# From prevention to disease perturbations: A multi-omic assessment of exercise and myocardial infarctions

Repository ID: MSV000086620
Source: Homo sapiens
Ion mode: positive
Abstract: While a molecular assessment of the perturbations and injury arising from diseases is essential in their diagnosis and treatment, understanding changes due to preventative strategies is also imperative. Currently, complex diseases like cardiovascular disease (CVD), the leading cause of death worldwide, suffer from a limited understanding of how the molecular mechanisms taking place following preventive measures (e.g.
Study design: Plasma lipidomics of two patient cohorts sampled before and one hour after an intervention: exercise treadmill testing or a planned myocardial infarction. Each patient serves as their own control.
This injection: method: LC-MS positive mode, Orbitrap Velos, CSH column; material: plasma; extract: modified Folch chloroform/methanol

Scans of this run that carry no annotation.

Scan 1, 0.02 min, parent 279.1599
149.0232: 100
229.9237: 11
239.9205: 11

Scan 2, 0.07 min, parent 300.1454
106.0264: 19
170.1072: 17
182.2102: 10
199.1739: 11
208.9164: 9
232.2676: 12
239.9790: 11
241.1118: 25
243.1615: 6
254.1572: 28
257.2289: 13
259.1914: 9
265.1891: 8
271.1532: 11
272.3266: 35
281.0199: 27
282.1147: 46
283.1154: 100

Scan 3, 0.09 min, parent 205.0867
109.1162: 12
122.9958: 7
134.0782: 13
143.0876: 5
145.1787: 6
146.8809: 45
149.0525: 100
163.9240: 11
187.0314: 12

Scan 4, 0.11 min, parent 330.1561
145.1506: 36
165.1188: 19
186.0051: 100
187.2138: 20
188.7778: 11
207.1546: 33
211.0150: 33
213.1996: 22
253.9664: 18
258.1160: 39
270.1918: 23
271.0016: 26
272.0576: 16
281.0349: 15
286.2206: 11
288.1784: 26
293.7750: 24
312.0224: 95

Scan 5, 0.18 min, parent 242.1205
120.0316: 26
121.1223: 8
157.0400: 30
164.1124: 14
164.9943: 8
170.1842: 16
182.1797: 69
183.1257: 11
196.1305: 40
198.0381: 8
200.1013: 78
201.0087: 6
203.1386: 6
214.2201: 5
216.0967: 14
224.0588: 100
225.2814: 6

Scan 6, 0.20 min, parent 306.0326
120.9819: 18
138.9925: 28
148.9882: 14
164.9205: 3
226.8853: 2
265.9901: 6
275.9858: 4
288.0219: 2
306.0323: 100

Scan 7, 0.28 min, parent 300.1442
106.0659: 18
119.0916: 11
174.0017: 6
181.1796: 6
214.9156: 14
223.8648: 10
238.0564: 6
240.2385: 23
244.2272: 11
251.9983: 6
254.2096: 21
259.0577: 6
264.2285: 8
265.1618: 16
272.3016: 25
282.2549: 100
283.1723: 55
297.9321: 8

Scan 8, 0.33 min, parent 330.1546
129.0151: 11
145.1266: 11
175.0502: 11
186.0361: 100
205.1328: 9
207.1922: 16
211.1690: 21
245.0465: 28
255.2199: 11
257.9465: 26
271.0136: 21
272.0385: 21
285.8430: 9
287.8198: 17
288.8473: 16
311.1909: 19
312.1965: 67
313.2261: 67

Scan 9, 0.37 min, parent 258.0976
157.1205: 7
166.1913: 7
173.0282: 9
186.2027: 6
195.1815: 9
198.1022: 29
199.0793: 37
200.0307: 34
202.2355: 6
212.1028: 36
216.0829: 17
216.9345: 18
217.9353: 11
220.0078: 22
223.1834: 31
226.2111: 12
240.1795: 72
241.2639: 100

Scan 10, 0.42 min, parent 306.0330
120.9819: 18
138.9926: 28
148.9882: 13
164.9215: 3
226.8853: 2
247.9784: 1
265.9901: 6
275.9856: 4
288.0211: 2
306.0324: 100

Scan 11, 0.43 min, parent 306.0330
150.0960: 20
177.1844: 11
203.2494: 14
219.1013: 10
221.0015: 57
222.1504: 19
225.0125: 8
229.0600: 11
246.1079: 25
249.1563: 21
262.1438: 13
270.1044: 9
270.9908: 15
273.9804: 16
278.7130: 38
287.2202: 42
288.1275: 100
289.0540: 69

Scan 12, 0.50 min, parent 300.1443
159.1053: 9
166.1866: 6
168.1649: 8
182.1600: 8
190.1121: 10
220.0139: 16
225.2582: 8
238.0998: 6
240.0760: 38
241.2070: 38
242.2304: 19
250.1241: 6
255.2137: 7
256.2053: 13
259.0508: 13
264.9233: 21
272.2557: 23
283.1414: 100

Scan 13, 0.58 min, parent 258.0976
89.0360: 12
153.1984: 8
167.9443: 33
171.1519: 27
172.0993: 11
182.1423: 25
183.8925: 9
186.0598: 37
195.0657: 27
198.1825: 17
198.9038: 13
216.0897: 15
217.0959: 48
222.1573: 19
230.2434: 28
239.1578: 11
240.2148: 55
241.1147: 100

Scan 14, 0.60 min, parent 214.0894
88.1205: 27
121.1465: 6
145.0828: 9
156.9234: 5
158.1888: 6
166.0977: 7
178.1508: 18
179.0257: 8
196.0003: 100
197.2094: 19
197.9750: 7

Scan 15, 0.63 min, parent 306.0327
120.9820: 9
138.9926: 12
148.9883: 7
164.9209: 3
226.8857: 1
247.9790: 1
265.9905: 3
275.9862: 2
288.0226: 1
306.0327: 100

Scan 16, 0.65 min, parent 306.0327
99.0332: 23
121.1414: 42
150.1957: 11
193.1463: 44
221.0075: 100
222.9308: 38
242.0002: 26
243.0457: 30
261.2778: 76
262.1570: 39
263.9062: 64
264.9272: 64
269.1005: 20
271.0914: 15
279.0432: 13
287.2733: 98
288.1564: 78
289.1696: 81

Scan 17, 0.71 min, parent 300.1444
111.1242: 11
157.0999: 10
168.9605: 5
211.1484: 5
212.1052: 6
213.1379: 17
230.9794: 15
238.0580: 6
243.1523: 21
244.1913: 5
247.2512: 13
256.2379: 17
258.2591: 6
264.0296: 10
272.3149: 33
272.9894: 5
282.0361: 37
283.0943: 100

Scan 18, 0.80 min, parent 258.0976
113.0931: 21
145.0453: 14
147.1813: 5
151.0282: 7
157.1208: 5
186.1227: 31
197.0794: 7
199.1192: 6
200.0760: 14
201.1038: 7
210.9621: 5
214.9676: 11
216.9653: 41
230.0271: 11
234.8591: 6
238.2868: 7
239.0171: 27
241.1536: 100

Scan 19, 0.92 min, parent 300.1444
142.0653: 8
156.9486: 8
168.1613: 8
169.1631: 13
180.1487: 7
199.9186: 10
208.2471: 21
238.2094: 10
239.0988: 17
242.2466: 9
243.0555: 21
255.9930: 11
258.2463: 7
262.9464: 6
272.2558: 22
280.2862: 7
282.2593: 68
283.2292: 100

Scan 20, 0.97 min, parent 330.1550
186.0957: 100
207.1721: 18
211.1274: 45
222.2048: 13
239.2779: 19
240.1151: 14
244.8204: 41
248.0801: 22
258.1304: 15
269.1344: 16
269.9901: 21
270.9882: 21
272.1871: 23
286.1338: 16
289.0074: 23
294.1017: 31
312.1902: 60
313.1135: 47

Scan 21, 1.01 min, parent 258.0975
100.1170: 9
168.2032: 8
169.9069: 5
172.9988: 14
177.0361: 7
181.9800: 5
186.1945: 4
187.1468: 7
197.0795: 7
199.1021: 8
201.0771: 23
216.2017: 8
216.9991: 16
230.2937: 21
240.0276: 100
241.2388: 19

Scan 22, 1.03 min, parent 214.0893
80.9812: 6
95.1031: 12
98.9789: 14
124.0198: 29
141.1818: 14
156.0940: 32
168.1090: 7
170.0165: 11
182.2247: 5
186.1949: 11
186.9562: 9
195.1025: 26
196.2033: 100
197.1600: 51

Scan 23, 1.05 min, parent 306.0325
120.9819: 19
138.9926: 29
148.9882: 14
164.9213: 3
226.8862: 2
247.9788: 2
265.9899: 6
275.9856: 3
288.0223: 2
306.0324: 100

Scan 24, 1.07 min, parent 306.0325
129.0012: 41
165.1875: 44
187.1740: 24
201.8427: 24
220.9713: 70
245.1646: 18
247.1924: 33
248.0533: 36
249.2619: 22
257.1865: 33
259.0900: 17
269.8485: 14
274.0807: 19
282.8510: 16
287.0746: 100
288.0236: 67
289.0585: 74
297.6844: 42

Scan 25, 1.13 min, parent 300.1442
107.0193: 12
169.1235: 13
189.1015: 10
199.1357: 44
202.1050: 11
211.0102: 7
214.9324: 13
223.2291: 15
226.2689: 7
233.2005: 13
236.0183: 12
240.1561: 29
240.9742: 7
253.1398: 9
264.3289: 39
265.1052: 7
282.1511: 88
283.0586: 100

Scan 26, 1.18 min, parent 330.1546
145.0490: 12
186.0663: 100
187.1835: 20
210.8803: 12
213.1400: 11
226.1314: 11
244.9056: 48
247.9320: 14
258.2103: 16
270.8941: 17
272.0817: 23
288.7335: 23
294.0113: 15
295.2654: 15
302.8741: 10
312.1498: 67
313.0973: 32
320.7794: 19

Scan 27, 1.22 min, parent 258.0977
131.1644: 11
134.9320: 7
148.9615: 6
153.1669: 10
156.0866: 25
168.1759: 27
170.1002: 9
186.1841: 24
198.0760: 22
214.0719: 9
215.9996: 9
216.9214: 25
222.0183: 15
223.9590: 8
226.0327: 6
229.9229: 19
240.1888: 43
241.1059: 100

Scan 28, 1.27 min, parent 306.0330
120.9819: 9
138.9925: 13
148.9882: 7
164.9210: 2
226.8859: 1
247.9781: 1
265.9902: 3
275.9844: 1
288.0223: 1
306.0323: 100

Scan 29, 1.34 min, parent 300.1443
135.0267: 6
140.0123: 6
146.8707: 7
169.0035: 8
198.0159: 11
199.0669: 15
205.1715: 7
220.0885: 6
223.0015: 12
233.2570: 9
241.0908: 14
257.0523: 10
259.8810: 8
263.9880: 10
270.1219: 15
271.0982: 13
282.1899: 100
283.1894: 99

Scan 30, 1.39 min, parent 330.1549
145.0877: 17
149.1964: 18
179.1305: 23
186.0484: 100
187.1458: 42
207.0271: 71
210.9824: 20
217.2424: 21
252.1539: 17
253.3133: 20
258.1631: 30
269.2283: 31
270.1975: 59
272.3387: 20
286.0347: 21
287.9646: 38
312.2154: 90
313.1496: 49

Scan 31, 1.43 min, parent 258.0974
129.9791: 17
181.1654: 12
185.9856: 7
195.1249: 7
201.1930: 10
213.0753: 5
213.9910: 32
215.1283: 6
216.0817: 6
217.1886: 21
223.2039: 15
231.1903: 7
240.1940: 100
241.1388: 44

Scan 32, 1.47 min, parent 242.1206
88.1133: 14
128.0069: 18
152.9638: 11
157.1396: 13
164.1560: 9
167.9991: 12
182.1449: 23
186.2357: 20
197.0574: 33
198.1551: 23
200.1241: 21
205.1859: 18
211.9956: 13
214.2677: 12
214.9663: 8
219.2046: 9
224.0680: 100
225.0539: 35

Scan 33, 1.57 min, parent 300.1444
108.0761: 9
139.0788: 9
150.1486: 5
170.0776: 9
173.0942: 8
220.1944: 7
224.1080: 5
235.1154: 4
240.0068: 14
240.9523: 14
241.8821: 39
282.3421: 73
283.2227: 100

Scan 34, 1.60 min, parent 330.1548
145.1788: 32
186.0292: 100
187.0792: 34
207.0671: 26
210.9351: 18
244.8714: 26
247.9659: 13
256.1375: 14
258.2108: 16
269.7328: 42
271.0976: 14
272.1475: 36
287.8324: 22
288.8025: 15
302.9519: 28
311.2358: 27
312.1730: 67
313.2648: 83

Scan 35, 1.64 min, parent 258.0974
82.9779: 6
110.9840: 7
133.0714: 10
146.1155: 10
178.0628: 6
186.2373: 18
192.9297: 9
197.9058: 38
198.9576: 9
201.2495: 12
211.1553: 6
214.0045: 19
217.1256: 18
228.1196: 12
230.2618: 15
239.2731: 8
240.1946: 100
241.0899: 65

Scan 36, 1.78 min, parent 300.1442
167.2139: 9
168.0021: 26
215.0204: 5
220.0727: 8
228.1490: 5
239.0200: 11
240.2001: 14
242.0563: 26
255.8227: 10
258.9393: 15
264.1775: 10
265.0638: 7
270.7392: 4
272.3365: 27
273.0009: 13
282.2672: 81
283.2462: 100
292.2189: 10

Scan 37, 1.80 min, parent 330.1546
165.0252: 14
186.0720: 100
187.1869: 10
211.0041: 20
244.9634: 20
258.1813: 21
267.0378: 27
269.9578: 11
271.9895: 21
273.1130: 30
279.2017: 9
286.1289: 25
287.1449: 12
288.9224: 17
289.9016: 10
294.2757: 19
312.2401: 20
312.9801: 55

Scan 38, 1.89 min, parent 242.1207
83.0946: 6
98.0935: 5
99.0677: 10
114.1448: 8
124.1109: 8
135.0743: 10
142.1750: 11
182.0359: 100
196.2061: 86
198.0461: 8
199.8924: 18
200.9587: 26
224.2312: 48
225.2085: 7

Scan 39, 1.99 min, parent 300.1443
109.1118: 42
141.9325: 14
161.1714: 23
165.0897: 15
181.0814: 27
211.2320: 23
217.0276: 20
239.9940: 55
240.9032: 27
242.1923: 17
256.1563: 16
259.0344: 34
265.1516: 20
277.2220: 21
281.2976: 51
282.1945: 78
283.2478: 100
297.1118: 24

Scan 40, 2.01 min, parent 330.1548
145.1221: 14
160.1511: 15
186.0605: 96
190.1435: 20
207.2000: 47
210.9836: 34
215.0172: 18
244.9362: 43
252.2702: 13
257.9399: 24
269.9575: 50
270.9620: 13
287.1716: 14
288.0341: 14
288.9371: 16
293.9702: 22
311.9797: 100
313.1866: 92

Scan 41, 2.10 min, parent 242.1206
124.0878: 18
153.1770: 10
164.1706: 12
172.1537: 9
182.0684: 80
184.0710: 11
196.1390: 37
197.2449: 6
198.9876: 7
201.0000: 7
207.2512: 12
224.2056: 100

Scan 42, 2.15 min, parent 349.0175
171.0425: 6
187.0010: 6
189.9644: 5
199.0488: 9
201.0168: 4
215.0325: 52
233.0066: 5
233.0430: 20
246.0144: 5
259.0221: 20
261.0378: 57
305.0277: 98
349.0172: 100

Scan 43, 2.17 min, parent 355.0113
239.0226: 13
247.2356: 10
266.0461: 13
266.9707: 13
292.9568: 31
294.9331: 45
297.0963: 6
308.9679: 100
309.9910: 71
311.0308: 75
323.1137: 5
336.9729: 59

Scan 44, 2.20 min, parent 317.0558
122.1485: 6
257.0463: 5
271.0216: 100
289.0628: 43
298.2596: 5
299.0251: 73

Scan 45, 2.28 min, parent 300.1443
169.0984: 4
228.2448: 7
241.2142: 6
242.2351: 5
254.2163: 9
255.1085: 8
256.1469: 50
258.0971: 4
268.0908: 8
271.0543: 12
272.1665: 15
281.2604: 9
282.1579: 40
283.1579: 100
285.2278: 9

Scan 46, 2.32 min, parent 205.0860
146.0976: 6
149.0412: 29
159.0911: 13
173.1775: 5
177.1193: 6
187.1396: 18
188.0648: 100

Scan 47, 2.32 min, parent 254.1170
165.0546: 1
195.1859: 4
208.0956: 2
222.0762: 2
225.1021: 33
226.1061: 7
239.0804: 2
254.1174: 100

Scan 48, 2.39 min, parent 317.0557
122.1209: 7
187.1376: 11
199.0408: 7
201.0948: 45
203.1665: 8
218.9688: 7
256.0824: 17
257.1008: 23
259.1512: 7
271.1210: 45
273.1862: 7
285.1248: 12
288.2058: 10
289.2079: 24
298.1229: 51
299.0789: 100
300.2887: 8
301.2073: 12

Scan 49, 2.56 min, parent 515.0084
104.9920: 32
186.9953: 100
268.9983: 51

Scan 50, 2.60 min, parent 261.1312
91.1254: 8
125.1021: 5
127.0791: 8
155.1682: 8
161.1739: 8
175.1151: 7
179.0378: 36
181.0312: 8
197.1199: 18
199.0334: 7
201.1312: 82
215.1404: 11
225.2462: 12
229.1161: 20
232.9470: 18
242.2360: 8
243.1315: 100
244.1164: 20

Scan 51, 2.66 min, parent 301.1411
171.0386: 6
217.1024: 5
219.0509: 9
227.2786: 7
241.1234: 28
242.0908: 10
245.1303: 17
254.9322: 8
257.1417: 15
259.1161: 6
269.0622: 100
272.9509: 6
283.2305: 39
284.1528: 15

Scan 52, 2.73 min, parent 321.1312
89.0424: 8
122.1134: 8
171.1860: 9
177.1989: 16
181.0379: 9
191.1559: 8
195.1600: 23
215.2660: 15
225.1262: 8
232.9992: 42
238.9389: 48
261.1266: 13
265.0983: 11
275.1393: 11
277.1033: 100
279.1759: 12
289.1472: 8
303.2123: 73

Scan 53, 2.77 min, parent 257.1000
81.0559: 26
109.1396: 15
127.0408: 7
129.0302: 10
133.0511: 5
139.0885: 5
149.1851: 6
159.1452: 14
183.0344: 17
184.8698: 8
197.2305: 26
199.0962: 19
207.1774: 16
221.1851: 12
225.1113: 26
229.1598: 15
239.0614: 100
240.2973: 23

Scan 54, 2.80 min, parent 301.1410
85.0938: 6
139.1189: 11
154.9676: 4
176.0915: 5
203.1139: 30
217.1935: 11
218.9959: 7
227.2535: 6
241.2151: 71
242.1421: 9
245.0279: 12
255.0921: 26
255.8039: 5
257.1262: 27
265.1643: 5
269.1352: 16
282.9567: 100
284.0829: 27

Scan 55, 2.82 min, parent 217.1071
111.0264: 14
129.0341: 7
155.0601: 89
173.0754: 98
199.0724: 100

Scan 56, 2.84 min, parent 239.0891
89.1035: 12
133.1094: 41
151.0874: 5
177.2209: 11
179.1755: 5
181.1628: 6
183.0327: 5
192.9832: 13
195.0915: 5
221.1512: 100

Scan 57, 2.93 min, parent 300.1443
203.2540: 5
225.2228: 4
229.2653: 5
241.1838: 9
242.2198: 8
244.1138: 4
256.1508: 6
258.2935: 7
271.1045: 9
272.2376: 4
281.0755: 8
282.1988: 41
283.1295: 100
284.1007: 4

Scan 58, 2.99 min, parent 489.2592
303.2051: 13
327.2952: 29
348.9885: 11
387.2496: 14
401.1661: 14
404.9595: 14
406.9583: 16
415.3032: 26
427.2101: 14
429.1313: 29
430.6806: 54
432.1285: 54
443.1689: 20
444.9002: 11
453.2403: 35
457.3694: 13
471.3851: 100
472.3551: 50

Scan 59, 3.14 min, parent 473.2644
172.1873: 8
296.9467: 9
311.1368: 14
337.1133: 7
353.1667: 8
354.9291: 8
371.2443: 7
398.9902: 14
412.8023: 26
415.0990: 13
417.0311: 11
428.9447: 8
436.3411: 15
437.2797: 33
441.2210: 10
454.2925: 30
455.1744: 100
456.1666: 16

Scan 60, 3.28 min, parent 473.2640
142.9354: 11
251.2476: 18
255.1847: 28
353.1178: 18
355.4129: 16
381.4335: 15
387.2312: 33
387.8614: 14
390.9540: 14
399.1901: 13
413.1583: 58
415.2468: 100
429.0449: 30
434.8421: 21
437.2545: 36
454.7296: 60
455.4476: 79
456.3423: 24

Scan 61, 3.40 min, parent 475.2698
119.0589: 13
277.1023: 10
303.2333: 8
325.1006: 10
351.3442: 14
377.1490: 11
398.3271: 14
400.8999: 8
415.2267: 100
416.2614: 66
416.9355: 22
429.2246: 20
431.3586: 11
434.0912: 9
456.5146: 22
457.2752: 12
458.5054: 11
475.2736: 22

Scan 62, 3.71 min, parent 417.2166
119.0321: 100
120.0596: 60
126.9848: 8
133.0637: 5
278.0840: 5
295.0723: 11
296.0734: 15

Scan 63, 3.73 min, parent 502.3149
119.0740: 6
264.2354: 6
280.2927: 7
281.3225: 4
397.2353: 10
413.9430: 4
415.2165: 100
425.3378: 4
442.2908: 5
457.3999: 6
484.3568: 9
485.3389: 50

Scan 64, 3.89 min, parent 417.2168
119.0853: 100
120.0886: 66
121.0919: 10

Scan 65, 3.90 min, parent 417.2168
119.0315: 100
120.0677: 60
126.9910: 7
133.0203: 5
278.1729: 5
295.0797: 10
296.0871: 15

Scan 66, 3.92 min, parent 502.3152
119.1098: 4
281.1577: 4
415.1468: 100
467.4490: 6
484.2932: 6
485.3764: 30

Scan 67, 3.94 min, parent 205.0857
158.9789: 6
187.1123: 6
205.0878: 100

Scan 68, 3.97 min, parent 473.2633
119.1174: 7
204.9551: 10
295.1027: 20
415.1723: 100
429.1395: 9

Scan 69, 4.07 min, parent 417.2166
119.0890: 100
120.0734: 61
127.0386: 7
133.0499: 5
278.1232: 5
295.1472: 10
296.1038: 17

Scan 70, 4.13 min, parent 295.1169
96.9873: 21
126.9974: 16
133.0381: 100
145.0217: 10
151.0510: 25
229.0063: 5
277.0560: 91

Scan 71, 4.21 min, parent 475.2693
119.1113: 12
195.2362: 6
293.0387: 9
303.1745: 21
327.8474: 6
341.3463: 11
358.9757: 8
372.3121: 6
399.2038: 12
415.2325: 100
416.2752: 68
417.2354: 19
429.8661: 10
437.0317: 4
439.3567: 6
440.4436: 5
457.3392: 13
459.2913: 8

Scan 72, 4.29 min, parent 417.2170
91.0364: 4
119.0542: 100
120.0414: 70
121.1238: 8
126.9884: 7
133.0196: 6
278.0798: 4
295.0736: 8
296.0724: 16
297.0672: 8

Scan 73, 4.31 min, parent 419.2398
85.1018: 15
119.0703: 65
120.0581: 80
121.0821: 27
127.1087: 58
149.1015: 18
197.2250: 14
249.2640: 13
275.2324: 46
293.3469: 34
297.2983: 9
298.3092: 10
299.2261: 12
359.2554: 30
361.0010: 19
383.3775: 13
401.2931: 100
402.2954: 23

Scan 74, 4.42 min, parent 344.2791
85.0040: 24
183.1330: 12
285.1840: 100
